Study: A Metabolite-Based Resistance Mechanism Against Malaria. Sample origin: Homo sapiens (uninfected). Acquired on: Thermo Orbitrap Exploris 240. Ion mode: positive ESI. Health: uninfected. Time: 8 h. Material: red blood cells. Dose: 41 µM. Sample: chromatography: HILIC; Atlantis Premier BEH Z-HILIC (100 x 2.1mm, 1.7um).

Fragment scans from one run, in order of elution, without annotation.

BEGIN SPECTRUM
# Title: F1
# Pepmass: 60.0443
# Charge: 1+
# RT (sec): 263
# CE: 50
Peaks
ion at 42.034, 1.2; ion at 43.018, 36.3; ion at 60.044, 100.0
END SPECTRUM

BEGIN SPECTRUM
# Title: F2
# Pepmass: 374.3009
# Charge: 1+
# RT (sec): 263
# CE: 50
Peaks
ion at 70.404, 100.0; ion at 94.445, 98.6; ion at 126.327, 98.1; ion at 180.827, 88.0; ion at 296.498, 97.1
END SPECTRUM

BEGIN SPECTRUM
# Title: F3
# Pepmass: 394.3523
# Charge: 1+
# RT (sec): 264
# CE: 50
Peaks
ion at 145.881, 82.0; ion at 149.041, 67.4; ion at 323.255, 100.0; ion at 325.306, 87.3
END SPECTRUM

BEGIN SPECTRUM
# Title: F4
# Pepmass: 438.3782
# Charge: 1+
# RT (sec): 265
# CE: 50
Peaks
ion at 50.842, 54.7; ion at 86.343, 66.5; ion at 89.059, 100.0; ion at 102.480, 74.5; ion at 208.306, 53.2; ion at 215.496, 56.8; ion at 261.484, 62.7; ion at 272.401, 57.9
END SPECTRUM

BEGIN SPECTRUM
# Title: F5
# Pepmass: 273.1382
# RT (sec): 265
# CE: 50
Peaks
ion at 73.902, 26.0; ion at 167.073, 47.8; ion at 180.081, 100.0; ion at 232.782, 31.8; ion at 256.281, 30.5; ion at 273.136, 50.3
END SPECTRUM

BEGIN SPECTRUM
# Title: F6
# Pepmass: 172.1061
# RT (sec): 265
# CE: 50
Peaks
ion at 55.054, 19.8; ion at 67.054, 63.2; ion at 109.101, 45.3; ion at 126.101, 100.0
END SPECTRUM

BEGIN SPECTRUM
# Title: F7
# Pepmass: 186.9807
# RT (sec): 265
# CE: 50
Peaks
ion at 79.027, 79.2; ion at 94.993, 89.3; ion at 119.975, 100.0
END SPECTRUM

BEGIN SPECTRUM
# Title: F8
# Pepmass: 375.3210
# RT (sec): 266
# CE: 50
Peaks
ion at 51.604, 96.5; ion at 147.065, 100.0; ion at 152.927, 95.6
END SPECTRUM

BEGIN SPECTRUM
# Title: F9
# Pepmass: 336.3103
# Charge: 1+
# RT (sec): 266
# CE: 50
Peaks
ion at 85.650, 82.6; ion at 85.671, 85.0; ion at 88.332, 89.6; ion at 110.496, 100.0
END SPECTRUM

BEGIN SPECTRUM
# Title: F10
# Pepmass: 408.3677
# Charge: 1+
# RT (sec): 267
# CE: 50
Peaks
ion at 65.480, 94.0; ion at 93.707, 91.3; ion at 97.459, 86.9; ion at 129.858, 95.9; ion at 142.192, 100.0; ion at 208.266, 94.6; ion at 214.229, 85.4
END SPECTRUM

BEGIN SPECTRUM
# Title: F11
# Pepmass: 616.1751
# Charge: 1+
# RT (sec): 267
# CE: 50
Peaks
ion at 427.461, 1.8; ion at 467.094, 3.3; ion at 468.102, 5.5; ion at 469.112, 2.6; ion at 470.122, 1.7; ion at 481.110, 3.6; ion at 482.119, 9.5; ion at 483.127, 16.8;
ion at 484.139, 1.9; ion at 496.131, 4.7; ion at 497.142, 53.1; ion at 498.150, 79.9; ion at 557.050, 2.9; ion at 557.162, 87.9; ion at 616.176, 100.0
END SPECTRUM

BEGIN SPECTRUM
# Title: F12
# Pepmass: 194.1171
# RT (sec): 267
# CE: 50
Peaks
ion at 58.065, 30.2; ion at 60.954, 14.5; ion at 107.049, 17.5; ion at 135.044, 100.0; ion at 194.118, 62.9
END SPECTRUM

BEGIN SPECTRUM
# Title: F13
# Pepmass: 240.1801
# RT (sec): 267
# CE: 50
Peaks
ion at 55.205, 81.7; ion at 56.589, 73.2; ion at 62.297, 81.9; ion at 76.791, 94.3; ion at 89.060, 100.0; ion at 141.730, 91.6
END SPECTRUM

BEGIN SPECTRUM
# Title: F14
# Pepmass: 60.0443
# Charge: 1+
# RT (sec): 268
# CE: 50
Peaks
ion at 42.034, 1.5; ion at 43.018, 37.1; ion at 60.044, 100.0
END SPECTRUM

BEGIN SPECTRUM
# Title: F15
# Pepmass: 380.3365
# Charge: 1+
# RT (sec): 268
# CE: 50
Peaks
ion at 63.667, 87.8; ion at 70.589, 83.6; ion at 95.629, 73.6; ion at 110.328, 68.0; ion at 132.346, 85.3; ion at 164.488, 72.8; ion at 228.418, 100.0; ion at 260.664, 78.2
END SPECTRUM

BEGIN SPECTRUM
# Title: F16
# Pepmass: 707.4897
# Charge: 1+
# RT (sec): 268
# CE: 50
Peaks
ion at 85.007, 72.7; ion at 111.108, 93.7; ion at 256.133, 76.4; ion at 317.429, 88.2; ion at 338.560, 100.0
END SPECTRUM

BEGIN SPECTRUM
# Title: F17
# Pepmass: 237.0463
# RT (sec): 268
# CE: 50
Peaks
ion at 52.080, 53.6; ion at 83.048, 52.9; ion at 163.009, 71.3; ion at 232.252, 62.2; ion at 237.046, 100.0
END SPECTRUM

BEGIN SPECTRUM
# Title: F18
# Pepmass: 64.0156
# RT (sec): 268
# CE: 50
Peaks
ion at 43.795, 92.2; ion at 57.555, 100.0
END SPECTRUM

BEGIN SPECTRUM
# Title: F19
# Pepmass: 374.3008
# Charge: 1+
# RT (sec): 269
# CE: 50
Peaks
ion at 75.746, 100.0; ion at 77.977, 75.0; ion at 99.998, 81.5; ion at 150.460, 83.5
END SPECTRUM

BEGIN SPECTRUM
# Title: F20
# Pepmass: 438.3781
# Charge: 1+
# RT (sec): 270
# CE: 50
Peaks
ion at 89.059, 100.0; ion at 176.139, 50.7; ion at 243.215, 46.1; ion at 296.352, 55.4; ion at 311.153, 67.0
END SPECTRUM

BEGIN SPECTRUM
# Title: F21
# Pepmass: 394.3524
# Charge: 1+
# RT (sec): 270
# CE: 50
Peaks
ion at 50.735, 64.2; ion at 61.831, 64.8; ion at 74.396, 66.1; ion at 80.195, 67.2; ion at 95.014, 74.9; ion at 141.478, 70.7; ion at 394.347, 100.0
END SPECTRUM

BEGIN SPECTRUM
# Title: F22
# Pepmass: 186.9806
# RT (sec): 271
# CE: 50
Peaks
ion at 62.478, 71.8; ion at 93.222, 63.4; ion at 119.975, 100.0; ion at 174.803, 65.9
END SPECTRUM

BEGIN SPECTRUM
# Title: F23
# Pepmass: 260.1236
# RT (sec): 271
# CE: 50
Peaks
ion at 58.065, 71.8; ion at 77.100, 47.5; ion at 203.070, 45.7; ion at 228.098, 58.6; ion at 260.126, 100.0
END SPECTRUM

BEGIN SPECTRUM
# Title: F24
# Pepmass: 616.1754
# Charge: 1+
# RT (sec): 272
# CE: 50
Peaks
ion at 248.170, 1.5; ion at 443.238, 1.7; ion at 467.095, 3.1; ion at 468.103, 5.0; ion at 469.113, 2.8; ion at 481.108, 3.2; ion at 482.118, 9.3; ion at 483.126, 15.8;
ion at 484.139, 2.0; ion at 496.134, 4.0; ion at 497.142, 52.6; ion at 498.150, 80.1; ion at 498.220, 1.7; ion at 557.163, 80.4; ion at 557.275, 2.6; ion at 616.176, 100.0
END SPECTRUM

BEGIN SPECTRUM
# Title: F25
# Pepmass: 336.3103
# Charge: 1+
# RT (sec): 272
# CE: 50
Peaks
ion at 70.918, 75.9; ion at 73.903, 100.0; ion at 103.019, 77.2; ion at 131.943, 80.3; ion at 294.012, 79.3
END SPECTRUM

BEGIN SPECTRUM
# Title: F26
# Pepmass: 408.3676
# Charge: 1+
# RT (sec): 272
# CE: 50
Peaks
ion at 50.272, 74.9; ion at 56.694, 88.4; ion at 71.559, 85.6; ion at 157.108, 91.8; ion at 172.406, 85.5; ion at 217.272, 100.0; ion at 269.131, 91.7
END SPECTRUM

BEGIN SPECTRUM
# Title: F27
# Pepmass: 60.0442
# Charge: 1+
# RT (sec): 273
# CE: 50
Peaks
ion at 42.034, 1.2; ion at 43.018, 35.6; ion at 60.044, 100.0
END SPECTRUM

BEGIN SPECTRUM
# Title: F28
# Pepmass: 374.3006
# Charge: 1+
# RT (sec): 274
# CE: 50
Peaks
ion at 75.522, 67.7; ion at 75.595, 100.0; ion at 78.105, 76.7; ion at 97.864, 69.1; ion at 115.103, 76.5
END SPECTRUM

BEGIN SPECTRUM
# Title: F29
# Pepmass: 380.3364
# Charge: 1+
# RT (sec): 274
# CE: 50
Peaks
ion at 65.047, 74.2; ion at 70.461, 81.1; ion at 71.397, 78.6; ion at 106.792, 73.6; ion at 157.840, 78.3; ion at 167.116, 67.1; ion at 228.432, 100.0; ion at 244.547, 88.9
END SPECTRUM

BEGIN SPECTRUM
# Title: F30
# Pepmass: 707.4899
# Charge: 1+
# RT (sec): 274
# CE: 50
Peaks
ion at 191.975, 100.0; ion at 236.022, 85.7; ion at 238.270, 83.1; ion at 371.154, 92.1
END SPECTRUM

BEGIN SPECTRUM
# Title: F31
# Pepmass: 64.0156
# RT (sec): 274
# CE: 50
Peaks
ion at 42.527, 100.0; ion at 43.450, 91.2; ion at 56.587, 84.6
END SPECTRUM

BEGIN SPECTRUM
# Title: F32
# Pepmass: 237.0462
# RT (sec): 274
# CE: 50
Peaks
ion at 56.032, 80.3; ion at 84.753, 75.4; ion at 128.647, 76.1; ion at 187.051, 73.5; ion at 237.047, 100.0
END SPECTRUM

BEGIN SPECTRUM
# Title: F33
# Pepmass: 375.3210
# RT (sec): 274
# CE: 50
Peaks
ion at 53.566, 92.7; ion at 62.835, 100.0; ion at 69.179, 87.7; ion at 74.321, 85.4; ion at 110.486, 88.9; ion at 200.193, 97.3
END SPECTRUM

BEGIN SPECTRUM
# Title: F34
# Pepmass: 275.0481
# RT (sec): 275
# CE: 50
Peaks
ion at 193.440, 24.1; ion at 194.085, 24.0; ion at 275.050, 100.0
END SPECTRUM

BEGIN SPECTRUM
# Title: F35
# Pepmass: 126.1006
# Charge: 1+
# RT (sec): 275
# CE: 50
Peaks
ion at 87.875, 8.2; ion at 99.089, 11.6; ion at 108.045, 9.8; ion at 109.075, 36.8; ion at 126.101, 100.0
END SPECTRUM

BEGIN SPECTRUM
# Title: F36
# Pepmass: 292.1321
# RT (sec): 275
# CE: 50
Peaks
ion at 52.674, 46.9; ion at 60.081, 100.0; ion at 65.879, 44.2; ion at 72.986, 42.3; ion at 161.877, 43.9; ion at 226.386, 50.7; ion at 278.482, 46.9
END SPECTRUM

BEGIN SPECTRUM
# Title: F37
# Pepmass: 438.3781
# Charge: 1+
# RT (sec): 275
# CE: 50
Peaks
ion at 89.060, 100.0; ion at 94.135, 42.8; ion at 94.761, 38.0; ion at 117.800, 38.3; ion at 270.097, 35.1
END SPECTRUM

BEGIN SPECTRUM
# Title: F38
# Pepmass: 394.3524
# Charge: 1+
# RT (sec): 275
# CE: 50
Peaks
ion at 66.742, 64.8; ion at 68.164, 78.3; ion at 69.571, 72.3; ion at 82.754, 83.0; ion at 85.556, 74.8; ion at 89.060, 100.0; ion at 107.260, 72.4; ion at 120.782, 88.1
END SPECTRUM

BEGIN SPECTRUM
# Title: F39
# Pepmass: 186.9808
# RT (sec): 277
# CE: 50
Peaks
ion at 43.357, 65.1; ion at 52.823, 64.2; ion at 84.781, 81.8; ion at 88.423, 65.4; ion at 119.975, 100.0
END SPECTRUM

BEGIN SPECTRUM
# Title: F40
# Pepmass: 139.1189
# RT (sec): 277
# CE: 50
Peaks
ion at 83.060, 19.7; ion at 92.110, 100.0; ion at 121.040, 39.8
END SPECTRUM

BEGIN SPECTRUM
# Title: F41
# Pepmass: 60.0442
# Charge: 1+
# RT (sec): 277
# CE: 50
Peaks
ion at 42.034, 1.5; ion at 43.018, 36.5; ion at 60.044, 100.0
END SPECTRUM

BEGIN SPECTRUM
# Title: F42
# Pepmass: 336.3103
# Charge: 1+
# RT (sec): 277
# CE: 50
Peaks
ion at 55.219, 64.9; ion at 63.551, 77.1; ion at 257.029, 100.0
END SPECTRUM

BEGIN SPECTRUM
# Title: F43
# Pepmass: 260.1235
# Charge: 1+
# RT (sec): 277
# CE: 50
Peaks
ion at 60.081, 100.0; ion at 149.380, 52.3; ion at 228.099, 69.0
END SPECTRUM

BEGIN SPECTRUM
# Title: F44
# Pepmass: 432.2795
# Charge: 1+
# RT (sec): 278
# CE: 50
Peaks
ion at 54.938, 69.1; ion at 91.175, 67.1; ion at 161.298, 66.1; ion at 234.390, 73.1; ion at 286.103, 100.0
END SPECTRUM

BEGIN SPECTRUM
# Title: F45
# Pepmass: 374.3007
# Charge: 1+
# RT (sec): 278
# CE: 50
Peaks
ion at 106.945, 100.0; ion at 109.860, 79.1; ion at 180.185, 84.8; ion at 341.893, 85.1
END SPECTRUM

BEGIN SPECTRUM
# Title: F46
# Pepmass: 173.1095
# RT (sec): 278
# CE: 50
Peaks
ion at 41.895, 26.8; ion at 56.106, 24.0; ion at 90.509, 24.5; ion at 126.101, 36.9; ion at 127.105, 100.0
END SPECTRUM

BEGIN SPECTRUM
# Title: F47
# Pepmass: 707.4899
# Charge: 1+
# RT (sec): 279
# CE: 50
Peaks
ion at 94.771, 100.0; ion at 252.862, 75.7; ion at 431.744, 70.5; ion at 484.211, 83.4
END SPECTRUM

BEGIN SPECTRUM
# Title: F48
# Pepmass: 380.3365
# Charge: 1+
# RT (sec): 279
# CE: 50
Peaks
ion at 101.009, 90.5; ion at 138.131, 100.0; ion at 143.990, 99.6; ion at 153.024, 97.3; ion at 304.952, 93.2
END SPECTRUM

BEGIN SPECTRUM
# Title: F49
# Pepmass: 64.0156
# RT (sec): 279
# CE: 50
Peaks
ion at 45.281, 89.0; ion at 56.791, 92.5; ion at 61.759, 100.0
END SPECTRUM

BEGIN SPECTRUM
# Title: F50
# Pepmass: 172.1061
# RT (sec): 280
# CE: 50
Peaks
ion at 67.054, 1.2; ion at 85.074, 1.0; ion at 99.090, 1.7; ion at 109.074, 10.7; ion at 109.101, 1.1; ion at 113.069, 1.8; ion at 126.101, 100.0; ion at 137.069, 2.6;
ion at 172.106, 3.1
END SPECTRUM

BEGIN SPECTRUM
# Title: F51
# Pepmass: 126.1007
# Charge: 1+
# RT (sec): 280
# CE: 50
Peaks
ion at 65.990, 2.6; ion at 99.090, 4.8; ion at 109.074, 30.0; ion at 126.101, 100.0
END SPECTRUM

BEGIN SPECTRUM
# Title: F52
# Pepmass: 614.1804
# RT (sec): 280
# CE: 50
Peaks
ion at 209.903, 23.6; ion at 228.109, 23.0; ion at 243.830, 27.1; ion at 256.826, 29.2; ion at 458.476, 25.9; ion at 495.147, 98.7; ion at 496.155, 91.2; ion at 555.169, 100.0;
ion at 614.183, 91.7
END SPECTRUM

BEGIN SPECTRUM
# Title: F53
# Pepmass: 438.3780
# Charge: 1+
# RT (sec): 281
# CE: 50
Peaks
ion at 89.060, 100.0; ion at 133.086, 74.8; ion at 242.094, 70.2; ion at 278.936, 75.7
END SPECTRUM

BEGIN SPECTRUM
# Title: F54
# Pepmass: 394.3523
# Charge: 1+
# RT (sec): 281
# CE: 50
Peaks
ion at 94.894, 76.3; ion at 114.016, 88.8; ion at 134.096, 100.0; ion at 218.760, 72.4; ion at 218.845, 69.4; ion at 256.177, 68.0; ion at 354.368, 87.5; ion at 394.347, 90.7
END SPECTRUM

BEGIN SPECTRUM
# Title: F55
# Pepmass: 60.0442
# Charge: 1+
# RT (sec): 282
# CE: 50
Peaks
ion at 42.034, 1.7; ion at 43.018, 36.6; ion at 60.044, 100.0
END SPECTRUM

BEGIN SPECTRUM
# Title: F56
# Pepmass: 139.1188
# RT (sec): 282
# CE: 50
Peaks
ion at 47.053, 17.9; ion at 92.110, 100.0; ion at 121.040, 11.4
END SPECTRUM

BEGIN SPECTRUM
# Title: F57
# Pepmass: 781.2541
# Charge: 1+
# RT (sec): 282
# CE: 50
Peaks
ion at 135.925, 17.8; ion at 251.145, 16.6; ion at 450.656, 16.8; ion at 497.143, 30.4; ion at 498.150, 61.4; ion at 557.167, 100.0; ion at 616.174, 82.9
END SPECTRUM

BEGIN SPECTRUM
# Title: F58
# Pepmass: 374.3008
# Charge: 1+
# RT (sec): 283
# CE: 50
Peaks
ion at 67.172, 85.5; ion at 76.943, 100.0; ion at 117.621, 87.0; ion at 224.870, 95.7
END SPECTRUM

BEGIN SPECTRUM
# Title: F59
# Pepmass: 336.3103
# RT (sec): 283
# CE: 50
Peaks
ion at 51.397, 98.9; ion at 76.674, 100.0; ion at 144.377, 97.7
END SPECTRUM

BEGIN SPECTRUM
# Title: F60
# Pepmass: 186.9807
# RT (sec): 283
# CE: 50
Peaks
ion at 47.598, 89.2; ion at 50.779, 95.5; ion at 57.416, 90.6; ion at 95.857, 99.2; ion at 101.479, 100.0; ion at 119.824, 91.3; ion at 119.975, 88.5
END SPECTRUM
